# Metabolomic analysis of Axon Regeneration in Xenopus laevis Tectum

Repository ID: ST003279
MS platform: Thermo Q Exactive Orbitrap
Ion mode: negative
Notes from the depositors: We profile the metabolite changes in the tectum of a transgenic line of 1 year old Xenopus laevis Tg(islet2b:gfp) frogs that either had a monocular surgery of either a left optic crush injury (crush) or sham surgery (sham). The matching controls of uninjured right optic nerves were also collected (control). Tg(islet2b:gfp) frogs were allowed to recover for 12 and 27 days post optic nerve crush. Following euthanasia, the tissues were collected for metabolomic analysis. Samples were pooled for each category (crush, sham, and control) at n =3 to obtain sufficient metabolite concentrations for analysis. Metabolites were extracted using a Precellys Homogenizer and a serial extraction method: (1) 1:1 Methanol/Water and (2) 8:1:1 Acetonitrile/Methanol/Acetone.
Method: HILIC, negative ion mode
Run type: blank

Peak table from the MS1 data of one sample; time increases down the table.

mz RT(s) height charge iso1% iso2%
170.870 541 2.2e4 - - -
190.928 541 2.2e4 1 4 -
158.846 541 1.8e4 - - -
248.961 541 1.8e4 - - -
172.867 541 1.7e4 - - -
226.966 541 1.2e4 1 11 16
172.994 541 1.2e4 1 11 13
174.955 541 1.1e4 - - -
170.944 541 1.0e4 - - -
166.832 541 8.9e3 - - -
127.000 541 8.6e3 - - -
316.948 541 8.4e3 1 5 -
148.949 541 8.4e3 - - -
161.842 541 7.8e3 - - -
258.916 541 7.0e3 - - -
136.862 541 6.9e3 - - -
204.944 541 6.6e3 - - -
238.932 541 6.1e3 - - -
235.084 541 5.2e3 - - -
208.934 541 4.8e3 - - -
216.937 541 4.8e3 - - -
126.880 541 4.5e3 - - -
170.833 541 4.1e3 - - -
184.886 541 4.1e3 - - -
294.954 541 3.8e3 - - -
242.944 541 3.4e3 - - -
172.941 541 3.3e3 - - -
240.982 541 3.3e3 - - -
150.946 541 3.2e3 - - -
119.946 541 3.1e3 - - -
262.976 541 3.0e3 - - -
330.964 541 2.9e3 - - -
179.902 541 2.8e3 - - -
169.873 541 2.7e3 - - -
168.836 541 2.7e3 - - -
164.927 541 2.6e3 - - -
140.985 541 2.5e3 - - -
159.844 541 2.5e3 - - -
218.934 541 2.3e3 - - -
257.919 541 2.1e3 - - -
130.983 541 2.0e3 - - -
130.956 541 1.9e3 - - -
284.925 541 1.9e3 - - -
240.929 541 1.7e3 - - -
136.909 541 1.6e3 - - -
306.919 541 1.6e3 - - -
214.135 541 1.3e3 - - -
135.970 541 1.3e3 - - -
154.918 541 1.1e3 - - -
231.932 541 1.1e3 - - -
148.006 541 9.7e2 - - -
152.883 541 9.7e2 - - -
140.912 541 9.6e2 - - -
325.907 541 8.7e2 - - -
218.874 541 8.7e2 - - -
150.886 541 7.6e2 - - -
167.931 541 7.1e2 - - -
142.909 541 5.7e2 - - -
244.096 541 5.5e2 - - -
209.934 541 5.2e2 - - -
146.938 543 4.3e3 - - -
194.988 543 4.2e3 - - -
248.887 543 3.4e3 - - -
128.877 543 3.1e3 - - -
187.860 543 3.1e3 - - -
186.883 543 3.1e3 - - -
264.935 543 3.0e3 - - -
188.971 543 2.9e3 - - -
326.904 543 2.9e3 - - -
228.903 543 2.6e3 - - -
230.953 543 2.6e3 - - -
203.947 543 2.5e3 - - -
189.858 543 2.5e3 - - -
164.947 543 2.5e3 - - -
136.861 543 2.5e3 - - -
210.931 543 2.4e3 - - -
174.864 543 2.3e3 - - -
256.050 543 2.2e3 - - -
197.807 543 2.1e3 - - -
171.870 543 2.1e3 - - -
188.933 543 1.9e3 - - -
138.920 543 1.7e3 - - -
168.875 543 1.6e3 - - -
121.943 543 1.5e3 - - -
308.969 543 1.4e3 - - -
135.075 543 1.4e3 - - -
340.919 543 1.4e3 - - -
422.230 543 1.4e3 - - -
187.009 543 1.3e3 - - -
218.960 543 1.3e3 - - -
250.884 543 1.3e3 - - -
316.875 543 1.2e3 - - -
166.924 543 1.1e3 - - -
118.930 543 1.1e3 - - -
206.944 543 1.1e3 - - -
146.965 543 1.1e3 - - -
116.971 543 1.1e3 - - -
238.858 543 1.1e3 - - -
181.899 543 1.0e3 - - -
376.957 543 1.0e3 - - -
